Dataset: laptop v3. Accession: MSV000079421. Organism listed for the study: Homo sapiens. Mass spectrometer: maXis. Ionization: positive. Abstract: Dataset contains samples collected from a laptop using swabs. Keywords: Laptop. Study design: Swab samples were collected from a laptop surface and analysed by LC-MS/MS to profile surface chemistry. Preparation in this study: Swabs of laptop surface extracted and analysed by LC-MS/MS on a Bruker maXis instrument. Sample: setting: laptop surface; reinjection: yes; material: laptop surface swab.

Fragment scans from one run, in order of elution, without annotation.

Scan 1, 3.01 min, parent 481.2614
481.263 : 100 / 349.029 : 7 / 342.901 : 7 / 327.801 : 10 / 321.179 : 7 / 313.193 : 9 / 311.194 : 7 / 295.176 : 7 / 295.083 : 8 / 293.143 : 7 / 268.912 : 7 / 267.144 : 7 / 244.120 : 8 / 233.078 : 9 / 221.094 : 10 / 216.872 : 8 / 197.146 : 7 / 182.834 : 7 / 171.023 : 12 / 137.062 : 7 / 112.987 : 9 / 45.919 : 9

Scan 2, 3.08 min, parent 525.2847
525.287 : 100 / 502.213 : 12 / 461.866 : 11 / 447.102 : 10 / 424.165 : 11 / 402.080 : 10 / 396.003 : 14 / 366.136 : 9 / 365.205 : 9 / 323.145 : 19 / 315.690 : 9 / 295.186 : 10 / 284.117 : 15 / 279.158 : 12 / 249.148 : 10 / 242.120 : 14 / 211.804 : 9 / 209.956 : 11 / 207.045 : 9 / 191.976 : 11 / 185.007 : 11 / 121.968 : 11

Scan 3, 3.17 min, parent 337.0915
335.191 : 68 / 319.190 : 100 / 319.151 : 42 / 307.149 : 72 / 290.145 : 50 / 282.831 : 43 / 278.949 : 63 / 278.909 : 73 / 277.122 : 48 / 270.100 : 52 / 251.138 : 53 / 247.252 : 75 / 229.128 : 83 / 191.071 : 47 / 177.107 : 62 / 158.930 : 85 / 141.025 : 72 / 123.077 : 80 / 51.907 : 57

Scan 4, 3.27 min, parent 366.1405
366.142 : 100 / 349.130 : 22 / 321.710 : 20 / 291.118 : 18 / 281.122 : 27 / 269.144 : 27 / 255.119 : 22 / 253.071 : 20 / 252.192 : 19 / 249.138 : 20 / 243.109 : 35 / 227.017 : 19 / 225.032 : 30 / 223.101 : 18 / 219.881 : 19 / 217.101 : 19 / 209.087 : 22 / 201.021 : 24 / 168.036 : 24 / 164.926 : 23 / 117.105 : 20 / 112.114 : 25

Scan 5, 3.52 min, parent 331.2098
331.208 : 100 / 329.189 : 15 / 318.842 : 12 / 304.035 : 6 / 273.161 : 6 / 267.089 : 6 / 234.898 : 6 / 215.256 : 5 / 211.055 : 6 / 203.039 : 12 / 201.805 : 12 / 186.042 : 6 / 185.099 : 9 / 163.006 : 7 / 155.958 : 9 / 139.081 : 11 / 111.036 : 7 / 105.080 : 11

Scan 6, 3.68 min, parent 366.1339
366.137 : 100 / 309.167 : 18 / 309.142 : 18 / 307.191 : 26 / 307.149 : 21 / 279.188 : 20 / 271.111 : 24 / 263.217 : 25 / 259.059 : 24 / 243.097 : 39 / 226.179 : 16 / 225.032 : 17 / 217.080 : 18 / 212.015 : 21 / 203.124 : 17 / 203.067 : 20 / 193.105 : 16 / 186.156 : 18 / 184.994 : 21 / 181.083 : 18 / 165.085 : 18 / 161.093 : 19

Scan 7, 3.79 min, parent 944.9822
944.991 : 100 / 838.541 : 18 / 822.827 : 17 / 705.943 : 20 / 628.949 : 18 / 590.572 : 18 / 510.985 : 23 / 498.792 : 18 / 495.259 : 16 / 375.221 : 17 / 343.188 : 20 / 337.104 : 18 / 291.121 : 18 / 284.147 : 17 / 232.145 : 15 / 225.098 : 35 / 211.090 : 15 / 203.061 : 16 / 202.102 : 16 / 167.112 : 15 / 147.118 : 17 / 141.096 : 15

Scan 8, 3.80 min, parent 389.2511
389.250 : 100 / 331.209 : 6 / 330.822 : 6 / 325.975 : 9 / 311.047 : 6 / 295.186 : 6 / 267.086 : 7 / 250.153 : 6 / 237.962 : 9 / 234.910 : 8 / 229.080 : 7 / 222.098 : 6 / 215.052 : 6 / 213.175 : 11 / 192.070 : 10 / 191.060 : 8 / 181.080 : 7 / 128.925 : 6 / 122.030 : 7 / 119.080 : 6 / 110.963 : 7 / 73.010 : 9

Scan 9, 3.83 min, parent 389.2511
389.252 : 100 / 387.235 : 4 / 387.100 : 4 / 246.759 : 8 / 245.022 : 6 / 237.024 : 5 / 229.933 : 6 / 225.991 : 11 / 190.042 : 7 / 175.030 : 5 / 155.075 : 8 / 150.080 : 4 / 150.024 : 9 / 149.021 : 7 / 142.942 : 4 / 132.916 : 5 / 123.142 : 4 / 121.024 : 8 / 98.981 : 7 / 77.050 : 7

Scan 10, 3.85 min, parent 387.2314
387.234 : 100 / 385.240 : 20 / 379.160 : 17 / 368.084 : 17 / 347.282 : 15 / 341.008 : 20 / 337.901 : 21 / 329.070 : 16 / 313.873 : 15 / 305.197 : 15 / 298.240 : 16 / 295.145 : 19 / 289.096 : 14 / 249.057 : 16 / 237.168 : 18 / 235.102 : 14 / 217.168 : 22 / 190.961 : 19 / 170.997 : 19 / 167.071 : 14 / 162.003 : 25 / 56.963 : 22

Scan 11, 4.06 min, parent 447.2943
447.292 : 100 / 443.473 : 8 / 389.243 : 8 / 389.200 : 10 / 360.256 : 9 / 349.825 : 6 / 317.193 : 7 / 296.983 : 13 / 289.231 : 6 / 277.155 : 7 / 245.038 : 11 / 244.873 : 6 / 243.090 : 6 / 238.109 : 10 / 223.095 : 8 / 217.127 : 7 / 208.900 : 8 / 207.048 : 5 / 206.928 : 7 / 169.897 : 9 / 128.051 : 10 / 110.959 : 11

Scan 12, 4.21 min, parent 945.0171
931.597 : 52 / 859.532 : 59 / 837.839 : 62 / 749.025 : 64 / 735.072 : 67 / 577.960 : 56 / 577.807 : 63 / 519.311 : 69 / 418.216 : 60 / 403.254 : 65 / 396.118 : 52 / 381.001 : 56 / 374.232 : 77 / 366.159 : 63 / 299.981 : 100 / 287.195 : 58 / 284.204 : 70 / 223.187 : 54 / 199.086 : 54 / 193.132 : 63 / 191.107 : 56 / 175.167 : 69

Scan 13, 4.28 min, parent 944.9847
944.993 : 100 / 862.748 : 32 / 843.449 : 34 / 801.071 : 36 / 789.223 : 36 / 764.006 : 32 / 753.855 : 51 / 687.026 : 33 / 653.708 : 34 / 647.040 : 48 / 593.819 : 44 / 563.345 : 31 / 548.801 : 33 / 491.329 : 34 / 424.457 : 44 / 399.207 : 33 / 374.821 : 43 / 366.129 : 34 / 283.153 : 31 / 282.163 : 42 / 257.174 : 32 / 193.169 : 52

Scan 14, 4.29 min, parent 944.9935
944.995 : 100 / 734.701 : 30 / 603.980 : 27 / 601.378 : 29 / 547.963 : 27 / 479.945 : 27 / 471.272 : 37 / 456.311 : 28 / 413.751 : 37 / 392.237 : 28 / 363.223 : 44 / 321.842 : 28 / 301.188 : 35 / 297.202 : 28 / 279.169 : 27 / 228.139 : 27 / 221.130 : 31 / 219.154 : 51 / 209.130 : 29 / 177.094 : 28 / 169.086 : 43 / 149.095 : 28

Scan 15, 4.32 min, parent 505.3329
505.333 : 100 / 453.342 : 11 / 447.274 : 10 / 430.896 : 10 / 427.884 : 12 / 410.844 : 13 / 380.194 : 11 / 371.084 : 14 / 337.105 : 12 / 323.135 : 14 / 310.129 : 9 / 293.177 : 14 / 285.056 : 11 / 277.126 : 12 / 267.144 : 12 / 246.956 : 11 / 239.110 : 10 / 235.133 : 10 / 229.011 : 12 / 225.110 : 9 / 207.111 : 15 / 183.033 : 10

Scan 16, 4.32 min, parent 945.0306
923.283 : 69 / 904.259 : 72 / 837.339 : 100 / 731.105 : 62 / 714.315 : 66 / 659.404 : 71 / 630.916 : 100 / 589.819 : 72 / 579.353 : 72 / 554.981 : 78 / 473.286 : 69 / 453.211 : 84 / 446.240 : 62 / 430.108 : 68 / 427.913 : 74 / 351.706 : 68 / 325.190 : 71 / 289.847 : 85 / 255.160 : 76 / 239.135 : 72 / 237.156 : 63 / 179.108 : 79

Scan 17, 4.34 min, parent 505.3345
505.334 : 100 / 469.951 : 8 / 447.291 : 8 / 426.684 : 8 / 393.104 : 10 / 381.110 : 8 / 337.122 : 8 / 318.906 : 12 / 314.200 : 8 / 279.906 : 9 / 267.118 : 8 / 256.094 : 10 / 255.913 : 9 / 255.058 : 8 / 250.068 : 8 / 241.125 : 7 / 210.123 : 9 / 198.968 : 10 / 169.045 : 10 / 156.816 : 8 / 134.938 : 9 / 59.944 : 10

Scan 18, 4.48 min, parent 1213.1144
1049.215 : 6 / 1002.874 : 7 / 950.309 : 7 / 943.977 : 8 / 938.826 : 6 / 492.307 : 7 / 335.147 : 7 / 295.145 : 6 / 294.106 : 32 / 293.109 : 22 / 292.891 : 8 / 292.107 : 100 / 279.118 : 6 / 261.117 : 6 / 222.077 : 6 / 220.908 : 7 / 208.211 : 7 / 201.122 : 6 / 173.196 : 6 / 134.140 : 7 / 117.883 : 7 / 112.860 : 6

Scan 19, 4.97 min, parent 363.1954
360.221 : 66 / 356.213 : 52 / 307.222 : 60 / 305.169 : 55 / 291.963 : 55 / 273.171 : 60 / 263.765 : 66 / 262.105 : 57 / 255.201 : 60 / 252.900 : 70 / 251.104 : 100 / 244.106 : 69 / 243.099 : 78 / 237.131 : 52 / 232.072 : 82 / 202.900 : 48 / 189.168 : 73 / 165.067 : 96 / 162.162 : 49 / 143.990 : 58 / 126.103 : 67 / 106.040 : 60

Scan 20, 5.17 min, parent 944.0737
881.769 : 58 / 729.993 : 49 / 623.198 : 56 / 609.279 : 48 / 588.945 : 51 / 566.810 : 48 / 525.538 : 69 / 505.297 : 56 / 456.931 : 50 / 455.296 : 53 / 424.903 : 54 / 409.153 : 60 / 400.905 : 52 / 338.724 : 68 / 303.165 : 52 / 261.156 : 72 / 234.082 : 57 / 226.947 : 56 / 203.129 : 48 / 195.104 : 52 / 173.131 : 100 / 164.926 : 63

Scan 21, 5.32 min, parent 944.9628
813.243 : 95 / 673.726 : 83 / 665.334 : 85 / 645.396 : 93 / 628.136 : 90 / 607.306 : 88 / 594.855 : 73 / 493.225 : 81 / 470.261 : 83 / 432.250 : 78 / 394.730 : 83 / 394.220 : 73 / 391.898 : 100 / 338.182 : 75 / 331.215 : 86 / 292.156 : 97 / 244.142 : 80 / 217.088 : 80 / 216.942 : 90 / 184.072 : 80 / 167.101 : 100 / 165.087 : 75

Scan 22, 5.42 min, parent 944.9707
879.071 : 57 / 782.922 : 55 / 761.890 : 70 / 688.427 : 55 / 639.374 : 55 / 622.810 : 61 / 613.348 : 60 / 593.309 : 55 / 573.302 : 69 / 528.801 : 63 / 500.285 : 59 / 498.285 : 57 / 466.728 : 56 / 463.268 : 55 / 429.740 : 60 / 390.219 : 71 / 340.222 : 62 / 333.162 : 62 / 323.195 : 60 / 265.159 : 61 / 219.144 : 100 / 129.993 : 68

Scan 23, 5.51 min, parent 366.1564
364.255 : 65 / 349.196 : 84 / 325.153 : 65 / 322.981 : 92 / 305.993 : 65 / 305.180 : 63 / 305.110 : 66 / 290.056 : 65 / 279.155 : 61 / 259.955 : 65 / 257.132 : 68 / 254.134 : 90 / 247.115 : 68 / 237.116 : 69 / 215.180 : 74 / 207.955 : 69 / 185.045 : 61 / 183.097 : 82 / 175.154 : 100 / 160.992 : 65 / 119.085 : 66 / 95.079 : 61

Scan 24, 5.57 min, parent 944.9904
945.002 : 100 / 912.083 : 31 / 882.092 : 25 / 787.826 : 27 / 784.904 : 27 / 735.951 : 40 / 666.910 : 25 / 569.003 : 25 / 566.828 : 29 / 559.325 : 25 / 541.612 : 28 / 465.762 : 38 / 378.273 : 26 / 365.113 : 28 / 341.867 : 25 / 337.199 : 26 / 321.185 : 28 / 231.131 : 26 / 200.958 : 26 / 193.116 : 24 / 189.040 : 27 / 183.108 : 28

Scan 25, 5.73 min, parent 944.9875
944.991 : 100 / 903.469 : 16 / 852.939 : 20 / 815.508 : 26 / 737.419 : 17 / 623.957 : 16 / 617.131 : 16 / 541.802 : 18 / 479.186 : 17 / 471.116 : 18 / 457.002 : 19 / 452.258 : 19 / 447.749 : 17 / 431.271 : 16 / 418.431 : 17 / 303.178 : 22 / 283.159 : 16 / 257.155 : 28 / 227.956 : 16 / 149.129 : 19 / 132.989 : 17 / 80.977 : 16

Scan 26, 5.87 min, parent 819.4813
815.614 : 10 / 678.510 : 11 / 423.241 : 10 / 422.235 : 21 / 421.296 : 10 / 421.229 : 100 / 409.310 : 9 / 371.159 : 17 / 365.809 : 9 / 322.145 : 16 / 321.143 : 26 / 317.186 : 10 / 221.055 : 14 / 218.921 : 9 / 190.014 : 9 / 179.113 : 10 / 158.964 : 10 / 151.105 : 11 / 146.987 : 13 / 145.099 : 11 / 142.089 : 10 / 128.954 : 12

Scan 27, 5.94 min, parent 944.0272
903.553 : 63 / 850.671 : 75 / 817.344 : 71 / 781.566 : 67 / 725.813 : 89 / 701.991 : 78 / 628.022 : 79 / 590.330 : 70 / 471.043 : 71 / 460.760 : 73 / 447.547 : 76 / 432.276 : 65 / 378.718 : 65 / 365.136 : 62 / 298.114 : 63 / 278.226 : 75 / 274.164 : 71 / 262.172 : 100 / 228.981 : 65 / 226.955 : 73 / 132.989 : 75 / 91.053 : 86

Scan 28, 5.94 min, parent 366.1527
364.251 : 62 / 364.119 : 64 / 345.228 : 87 / 327.175 : 85 / 319.240 : 67 / 309.002 : 73 / 308.150 : 89 / 301.212 : 71 / 279.135 : 98 / 262.214 : 64 / 260.212 : 62 / 259.241 : 60 / 227.074 : 69 / 225.086 : 65 / 218.019 : 82 / 186.126 : 82 / 185.037 : 84 / 171.995 : 82 / 161.025 : 82 / 155.884 : 100 / 128.948 : 78 / 54.988 : 82

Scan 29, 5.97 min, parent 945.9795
945.986 : 11 / 943.995 : 100 / 902.250 : 11 / 897.359 : 12 / 851.750 : 11 / 815.968 : 15 / 813.596 : 14 / 813.267 : 14 / 770.416 : 14 / 701.928 : 19 / 685.566 : 11 / 685.468 : 11 / 585.100 : 11 / 551.533 : 11 / 500.040 : 12 / 498.907 : 11 / 470.952 : 12 / 439.270 : 11 / 335.875 : 11 / 289.190 : 11 / 243.940 : 12 / 226.970 : 15

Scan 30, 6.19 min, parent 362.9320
361.290 : 61 / 361.247 : 64 / 361.158 : 71 / 339.419 : 42 / 324.842 : 43 / 305.249 : 46 / 302.203 : 67 / 300.729 : 65 / 249.261 : 40 / 247.090 : 57 / 243.096 : 100 / 226.957 : 56 / 215.031 : 53 / 214.912 : 38 / 212.067 : 50 / 202.082 : 56 / 191.068 : 62 / 181.082 : 46 / 163.072 : 57 / 158.980 : 47 / 105.068 : 50 / 57.018 : 49

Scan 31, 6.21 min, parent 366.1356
364.198 : 75 / 350.435 : 76 / 347.226 : 73 / 325.874 : 89 / 319.150 : 60 / 312.043 : 73 / 305.238 : 71 / 300.877 : 67 / 284.291 : 100 / 282.256 : 53 / 276.212 : 80 / 259.155 : 71 / 243.103 : 58 / 239.085 : 64 / 201.170 : 67 / 183.108 : 75 / 177.091 : 91 / 163.075 : 87 / 158.962 : 55 / 148.110 : 75 / 106.052 : 75 / 92.866 : 91

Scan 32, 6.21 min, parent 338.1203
336.250 : 49 / 336.203 : 58 / 320.156 : 56 / 296.095 : 54 / 276.166 : 79 / 275.304 : 58 / 270.963 : 58 / 250.147 : 42 / 224.928 : 37 / 221.115 : 67 / 213.114 : 100 / 212.876 : 88 / 185.941 : 72 / 160.913 : 82 / 138.968 : 65 / 132.883 : 44 / 115.957 : 89 / 70.967 : 67

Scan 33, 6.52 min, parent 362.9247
361.266 : 97 / 361.230 : 58 / 361.190 : 63 / 360.233 : 49 / 359.086 : 44 / 323.228 : 95 / 320.200 : 53 / 314.931 : 53 / 314.208 : 61 / 307.278 : 75 / 301.136 : 53 / 298.880 : 75 / 294.872 : 51 / 292.126 : 60 / 250.849 : 65 / 243.104 : 100 / 238.763 : 70 / 236.850 : 58 / 233.851 : 77 / 226.946 : 97 / 206.167 : 75 / 158.962 : 88

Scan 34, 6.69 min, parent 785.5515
785.545 : 100 / 783.881 : 11 / 716.352 : 10 / 627.424 : 11 / 606.812 : 10 / 514.127 : 10 / 501.309 : 13 / 492.153 : 11 / 441.327 : 11 / 413.807 : 10 / 380.873 : 11 / 379.923 : 17 / 369.187 : 12 / 365.139 : 11 / 313.933 : 11 / 303.941 : 12 / 283.015 : 10 / 227.962 : 12 / 216.919 : 10 / 209.156 : 12 / 158.967 : 13 / 118.091 : 11

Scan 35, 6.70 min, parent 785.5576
785.550 : 100 / 783.549 : 11 / 751.945 : 14 / 736.993 : 11 / 734.312 : 11 / 727.904 : 12 / 648.806 : 12 / 564.932 : 11 / 504.314 : 13 / 478.730 : 13 / 399.930 : 12 / 370.127 : 13 / 362.915 : 13 / 320.858 : 13 / 301.215 : 12 / 265.974 : 12 / 243.924 : 11 / 226.952 : 18 / 208.946 : 12 / 185.091 : 11 / 184.071 : 15 / 158.961 : 15

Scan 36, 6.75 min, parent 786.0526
786.049 : 100 / 783.201 : 15 / 782.889 : 12 / 717.357 : 10 / 606.959 : 10 / 583.865 : 9 / 535.882 : 10 / 517.152 : 9 / 509.332 : 9 / 505.216 : 9 / 494.830 : 10 / 456.004 : 11 / 443.916 : 9 / 425.485 : 15 / 376.161 : 13 / 324.122 : 10 / 320.865 : 11 / 265.959 : 9 / 227.950 : 12 / 226.947 : 16 / 216.935 : 10 / 129.983 : 10

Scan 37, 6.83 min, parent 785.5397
785.551 : 100 / 778.013 : 11 / 718.546 : 9 / 627.788 : 10 / 532.416 : 8 / 498.921 : 8 / 448.941 : 10 / 447.920 : 14 / 428.909 : 9 / 425.920 : 8 / 416.847 : 10 / 365.133 : 11 / 363.941 : 13 / 330.869 : 12 / 319.179 : 9 / 303.941 : 13 / 279.225 : 10 / 265.273 : 10 / 265.111 : 8 / 184.081 : 9 / 158.965 : 13 / 79.959 : 12

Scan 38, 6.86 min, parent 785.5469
785.548 : 100 / 755.356 : 10 / 631.859 : 10 / 557.259 : 11 / 498.894 : 11 / 477.273 : 13 / 450.978 : 10 / 427.316 : 10 / 396.890 : 10 / 382.046 : 10 / 361.267 : 10 / 344.899 : 11 / 342.985 : 10 / 318.994 : 10 / 306.901 : 12 / 297.167 : 10 / 292.133 : 10 / 265.971 : 19 / 226.957 : 10 / 158.957 : 10 / 149.017 : 14 / 147.004 : 10

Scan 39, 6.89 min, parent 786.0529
786.047 : 100 / 739.974 : 9 / 725.465 : 8 / 718.567 : 8 / 521.748 : 8 / 512.906 : 8 / 495.379 : 11 / 481.876 : 10 / 462.238 : 8 / 430.904 : 10 / 385.283 : 8 / 371.157 : 11 / 369.187 : 8 / 259.052 : 8 / 250.965 : 10 / 226.955 : 22 / 203.064 : 10 / 200.004 : 9 / 184.082 : 12 / 158.962 : 15 / 146.988 : 9 / 87.951 : 10

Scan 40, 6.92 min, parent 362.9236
361.231 : 59 / 361.165 : 86 / 360.206 : 100 / 360.108 : 86 / 329.225 : 98 / 321.136 : 63 / 311.163 : 61 / 295.145 : 80 / 252.100 : 57 / 243.105 : 88 / 232.075 : 69 / 230.038 : 96 / 226.954 : 80 / 213.065 : 65 / 207.887 : 59 / 193.086 : 67 / 191.071 : 69 / 187.049 : 74 / 158.960 : 96 / 151.893 : 59 / 108.995 : 59 / 105.035 : 76

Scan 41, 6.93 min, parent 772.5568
757.542 : 18 / 756.542 : 15 / 620.435 : 12 / 617.423 : 11 / 503.885 : 12 / 487.312 : 11 / 485.345 : 11 / 430.914 : 15 / 429.318 : 15 / 371.241 : 14 / 362.923 : 15 / 327.013 : 11 / 303.206 : 13 / 302.210 : 11 / 289.251 : 12 / 264.916 : 11 / 245.190 : 12 / 243.173 : 13 / 239.236 : 13 / 226.949 : 43 / 184.075 : 100 / 173.156 : 27

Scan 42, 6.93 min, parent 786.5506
786.550 : 100 / 784.498 : 10 / 783.635 : 10 / 728.477 : 10 / 671.916 : 11 / 644.402 : 10 / 475.997 : 16 / 432.064 : 11 / 380.919 : 12 / 379.911 : 10 / 371.076 : 13 / 366.136 : 10 / 365.151 : 15 / 362.929 : 11 / 327.042 : 11 / 313.017 : 11 / 308.887 : 11 / 290.321 : 15 / 271.078 : 11 / 243.937 : 18 / 215.142 : 10 / 138.044 : 12

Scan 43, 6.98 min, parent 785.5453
785.550 : 100 / 783.172 : 6 / 782.985 : 5 / 778.146 : 6 / 771.719 : 6 / 762.500 : 5 / 741.697 : 5 / 719.415 : 5 / 613.275 : 6 / 469.956 : 6 / 466.858 : 5 / 430.913 : 7 / 413.023 : 5 / 386.107 : 6 / 333.184 : 7 / 327.172 : 5 / 269.966 : 5 / 226.954 : 15 / 184.885 : 5 / 184.073 : 9 / 146.971 : 5 / 137.137 : 6

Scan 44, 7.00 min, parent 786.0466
786.051 : 100 / 783.051 : 5 / 782.557 : 4 / 752.540 : 4 / 651.871 : 4 / 591.558 : 5 / 568.155 : 4 / 543.475 : 5 / 540.004 : 4 / 442.836 : 4 / 430.916 : 8 / 411.336 : 4 / 385.665 : 4 / 381.223 : 4 / 366.152 : 5 / 353.188 : 4 / 313.972 : 5 / 307.093 : 5 / 270.987 : 4 / 265.959 : 7 / 217.153 : 5 / 135.006 : 4

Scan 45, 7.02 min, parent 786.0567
786.052 : 100 / 783.636 : 5 / 780.124 : 5 / 764.561 : 5 / 728.344 : 5 / 723.485 : 5 / 678.753 : 5 / 651.742 : 6 / 631.525 : 5 / 630.781 : 5 / 510.936 : 5 / 498.894 : 4 / 471.833 : 4 / 442.865 : 5 / 304.978 : 4 / 301.727 : 5 / 265.956 : 5 / 228.067 : 5 / 226.952 : 8 / 200.947 : 4 / 184.074 : 4 / 158.965 : 5

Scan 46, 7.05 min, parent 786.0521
786.049 : 100 / 783.853 : 4 / 783.596 : 6 / 780.457 : 5 / 733.139 : 4 / 600.481 : 5 / 497.119 : 6 / 447.909 : 5 / 445.959 : 5 / 431.181 : 4 / 379.188 : 5 / 375.944 : 4 / 362.912 : 4 / 339.962 : 5 / 327.942 : 4 / 325.139 : 5 / 226.954 : 14 / 188.158 : 4 / 185.083 : 5 / 184.074 : 8 / 175.039 : 5 / 107.976 : 5

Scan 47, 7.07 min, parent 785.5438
785.552 : 100 / 784.020 : 3 / 687.510 : 3 / 646.923 : 3 / 613.403 : 3 / 602.866 : 3 / 531.357 : 3 / 458.206 : 4 / 442.317 : 3 / 442.280 : 3 / 365.117 : 3 / 362.941 : 4 / 348.009 : 3 / 298.856 : 4 / 294.944 : 3 / 243.959 : 4 / 226.953 : 14 / 195.061 : 3 / 181.066 : 3 / 158.956 : 3 / 129.990 : 3 / 101.089 : 4

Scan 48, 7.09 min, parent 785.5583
785.547 : 100 / 783.880 : 3 / 783.556 : 4 / 782.695 : 5 / 782.607 : 4 / 553.202 : 3 / 542.710 : 3 / 537.885 : 4 / 447.097 : 4 / 430.922 : 4 / 395.359 : 3 / 389.195 : 3 / 379.082 : 3 / 352.821 : 3 / 323.149 : 3 / 265.959 : 3 / 226.950 : 9 / 220.126 : 3 / 220.096 : 3 / 213.117 : 5 / 185.134 : 3 / 128.952 : 3

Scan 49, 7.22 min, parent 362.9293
361.354 : 58 / 361.271 : 51 / 360.266 : 59 / 360.161 : 54 / 344.076 : 49 / 320.000 : 57 / 313.158 : 53 / 303.192 : 53 / 276.163 : 49 / 265.136 : 72 / 263.087 : 53 / 262.137 : 61 / 243.099 : 50 / 232.081 : 53 / 226.942 : 72 / 198.242 : 53 / 173.018 : 55 / 158.964 : 100 / 132.101 : 69 / 129.984 : 54 / 122.072 : 55 / 105.033 : 50

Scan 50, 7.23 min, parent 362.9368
361.260 : 60 / 361.232 : 63 / 355.812 : 44 / 349.170 : 70 / 347.226 : 76 / 345.284 : 44 / 321.161 : 46 / 309.205 : 76 / 308.125 : 65 / 249.883 : 46 / 249.157 : 70 / 244.111 : 94 / 244.083 : 62 / 243.105 : 49 / 240.890 : 51 / 226.942 : 100 / 189.015 : 70 / 184.891 : 76 / 158.966 : 79 / 123.042 : 68 / 112.046 : 70 / 90.973 : 41

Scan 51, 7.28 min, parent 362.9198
361.268 : 94 / 361.231 : 70 / 361.184 : 57 / 360.222 : 74 / 344.346 : 43 / 338.804 : 85 / 318.015 : 36 / 317.260 : 87 / 307.118 : 42 / 301.965 : 66 / 301.084 : 100 / 295.962 : 74 / 243.099 : 70 / 226.957 : 53 / 226.209 : 79 / 219.071 : 68 / 176.145 : 75 / 172.877 : 53 / 160.967 : 89 / 158.963 : 85 / 118.067 : 62 / 98.900 : 66

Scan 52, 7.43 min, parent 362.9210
361.274 : 39 / 361.185 : 39 / 361.157 : 37 / 354.654 : 48 / 347.178 : 41 / 347.137 : 49 / 288.852 : 37 / 276.166 : 37 / 275.143 : 37 / 261.166 : 51 / 247.090 : 40 / 244.105 : 34 / 243.098 : 40 / 241.876 : 55 / 226.951 : 35 / 184.891 : 35 / 158.964 : 100 / 149.018 : 41 / 149.002 : 48 / 124.086 : 54 / 113.957 : 50 / 109.100 : 34

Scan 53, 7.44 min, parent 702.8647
701.114 : 14 / 699.973 : 25 / 680.900 : 19 / 680.132 : 15 / 673.469 : 16 / 671.504 : 15 / 665.438 : 18 / 543.860 : 15 / 430.924 : 26 / 428.723 : 15 / 393.081 : 15 / 365.138 : 49 / 362.933 : 29 / 337.109 : 18 / 323.149 : 15 / 314.211 : 15 / 242.916 : 17 / 226.996 : 14 / 226.955 : 100 / 218.944 : 17 / 158.963 : 47 / 141.924 : 17

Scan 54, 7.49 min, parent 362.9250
361.190 : 75 / 360.191 : 51 / 346.264 : 65 / 338.314 : 51 / 332.962 : 100 / 317.041 : 59 / 308.146 : 68 / 299.155 : 50 / 293.133 : 66 / 280.166 : 78 / 280.042 : 51 / 244.098 : 59 / 226.955 : 57 / 205.195 : 53 / 194.838 : 71 / 192.183 : 50 / 184.889 : 65 / 184.045 : 59 / 158.967 : 98 / 139.825 : 88 / 122.954 : 68 / 96.090 : 66

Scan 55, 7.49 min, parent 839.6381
839.637 : 74 / 837.660 : 19 / 837.534 : 16 / 776.937 : 15 / 709.826 : 15 / 693.519 : 17 / 636.878 : 16 / 566.927 : 21 / 566.879 : 24 / 556.865 : 17 / 503.287 : 16 / 498.915 : 31 / 489.241 : 15 / 431.960 : 17 / 430.907 : 45 / 385.181 : 15 / 362.930 : 51 / 298.104 : 15 / 247.081 : 19 / 226.951 : 100 / 217.925 : 16 / 158.952 : 15

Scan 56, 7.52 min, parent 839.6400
839.637 : 100 / 617.359 : 17 / 503.109 : 14 / 501.316 : 15 / 500.309 : 20 / 481.226 : 14 / 430.923 : 14 / 365.133 : 15 / 316.191 : 17 / 295.159 : 15 / 294.943 : 17 / 260.238 : 14 / 259.975 : 14 / 259.024 : 15 / 243.139 : 18 / 226.952 : 88 / 186.101 : 14 / 158.960 : 19 / 149.165 : 15 / 135.116 : 18 / 130.002 : 13 / 113.061 : 16

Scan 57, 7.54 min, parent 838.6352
838.639 : 100 / 792.857 : 17 / 714.835 : 16 / 496.419 : 13 / 467.313 : 13 / 399.274 : 16 / 397.786 : 13 / 375.818 : 14 / 365.135 : 16 / 362.917 : 16 / 341.154 : 13 / 332.302 : 13 / 280.902 : 14 / 242.145 : 13 / 226.988 : 15 / 226.951 : 96 / 222.907 : 12 / 203.047 : 12 / 158.997 : 13 / 158.962 : 39 / 143.122 : 14 / 142.011 : 15

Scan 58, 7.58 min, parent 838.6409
838.637 : 100 / 719.009 : 12 / 602.792 : 12 / 559.712 : 11 / 523.343 : 16 / 500.307 : 12 / 434.063 : 12 / 395.042 : 12 / 362.933 : 21 / 353.045 : 11 / 352.209 : 12 / 258.943 : 12 / 229.178 : 11 / 226.950 : 70 / 191.065 : 14 / 158.962 : 27 / 135.123 : 11 / 128.977 : 10 / 119.085 : 13 / 119.050 : 13 / 106.955 : 11 / 86.059 : 11

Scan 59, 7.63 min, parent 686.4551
686.450 : 100 / 684.433 : 16 / 683.892 : 17 / 682.462 : 15 / 671.922 : 15 / 668.144 : 14 / 667.464 : 21 / 666.788 : 14 / 647.420 : 14 / 481.877 : 14 / 468.922 : 13 / 378.227 : 14 / 362.937 : 24 / 361.241 : 17 / 349.992 : 16 / 303.882 : 14 / 297.267 : 17 / 226.951 : 23 / 174.153 : 18 / 158.982 : 27 / 129.988 : 23 / 128.948 : 16

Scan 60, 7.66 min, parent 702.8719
700.606 : 20 / 699.612 : 14 / 699.473 : 20 / 697.819 : 14 / 675.938 : 21 / 670.459 : 18 / 665.079 : 16 / 430.916 : 40 / 412.147 : 14 / 410.421 : 17 / 365.135 : 21 / 362.930 : 26 / 362.652 : 15 / 361.131 : 14 / 337.113 : 14 / 308.890 : 15 / 265.960 : 23 / 228.953 : 14 / 226.950 : 100 / 226.754 : 15 / 158.969 : 21 / 119.083 : 15
